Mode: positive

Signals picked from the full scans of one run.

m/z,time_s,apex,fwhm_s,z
102.093,141,9.1e0,7,-
143.961,142,1.1e1,7,-
127.069,142,6.1e0,4,-
130.062,142,5.2e0,2,-
143.959,142,1.4e1,4,-
100.006,143,4.5e0,4,-
162.028,143,6.1e0,4,-
111.980,144,9.1e0,8,-
189.125,144,5.1e0,6,-
179.049,144,1.3e1,3,-
139.992,144,1.0e1,4,-
100.510,145,7.1e0,8,-
157.037,145,6.1e0,5,-
321.096,146,2.8e1,2,-
169.054,146,2.8e1,4,-
554.963,146,7.1e0,3,-
151.039,146,4.2e0,3,-
111.019,147,2.2e1,4,-
187.062,147,1.4e1,2,-
201.122,147,7.6e0,2,-
338.095,147,5.1e0,4,-
149.954,148,5.1e0,5,-
215.146,149,1.7e1,5,-
286.175,150,2.9e1,3,-
186.962,150,2.8e1,3,-
116.072,150,2.0e1,3,-
189.956,150,2.0e1,3,-
187.980,150,9.1e0,3,-
247.965,151,4.9e1,4,-
110.020,153,9.0e0,5,-
102.090,153,7.1e0,4,-
276.155,153,7.1e0,3,-
111.983,154,1.0e1,4,-
159.963,154,8.6e0,5,-
100.510,154,7.1e0,4,-
137.062,155,3.6e1,4,-
100.506,155,6.1e0,5,-
311.127,155,3.2e1,4,-
206.050,157,1.5e1,3,-
399.142,157,9.1e0,3,-
112.959,157,8.9e0,3,-
111.991,157,8.1e0,7,-
187.953,157,6.1e0,4,-
169.053,158,3.1e1,3,-
317.190,158,2.6e1,3,-
359.236,158,1.2e1,5,-
130.970,159,4.5e1,21,-
233.076,159,5.0e0,5,-
249.127,159,3.2e1,3,-
132.100,159,1.2e1,3,-
145.926,159,8.7e0,4,-
227.105,160,1.9e1,3,-
111.523,161,6.1e0,4,-
171.993,161,7.1e0,10,-
156.971,161,7.1e0,5,-
331.206,161,7.1e0,4,-
158.009,162,1.8e1,4,-
111.018,162,2.5e1,12,-
404.157,163,2.0e1,6,-
169.978,163,7.4e0,4,-
112.967,163,6.5e0,4,-
132.100,164,1.6e1,4,-
281.151,164,4.6e1,3,-
112.073,164,7.1e0,3,-
111.022,165,2.4e1,24,-
158.084,165,1.5e1,5,-
115.964,165,1.0e1,4,-
317.176,165,6.1e0,3,-
404.153,166,2.4e1,3,-
516.243,166,2.2e1,4,-
274.187,166,1.5e1,5,-
140.072,166,5.1e0,3,-
331.002,166,5.1e1,3,-
259.049,166,4.1e1,3,-
112.016,166,1.3e1,7,-
231.962,166,1.2e1,5,-
308.095,167,1.9e1,4,-
112.080,167,5.2e0,6,-
130.967,168,4.7e1,12,-
156.069,168,1.1e1,4,-
417.242,168,6.5e0,6,-
149.959,169,4.6e0,4,-
259.045,170,4.1e1,5,-
115.968,170,1.6e1,6,-
275.019,170,1.3e1,3,-
599.193,171,8.1e0,4,-
303.877,171,8.0e0,5,-
117.936,171,5.1e0,4,-
130.010,171,5.1e0,4,-
117.931,172,7.1e0,9,-
145.933,173,8.1e0,4,-
347.191,174,1.2e1,6,-
401.219,174,1.0e1,3,-
116.070,174,8.3e0,4,-
288.191,175,1.6e1,3,-
247.134,175,3.1e1,3,-
135.104,175,2.5e1,3,-
112.961,175,9.1e0,6,-
111.982,176,1.4e1,13,-
314.189,176,2.3e1,3,-
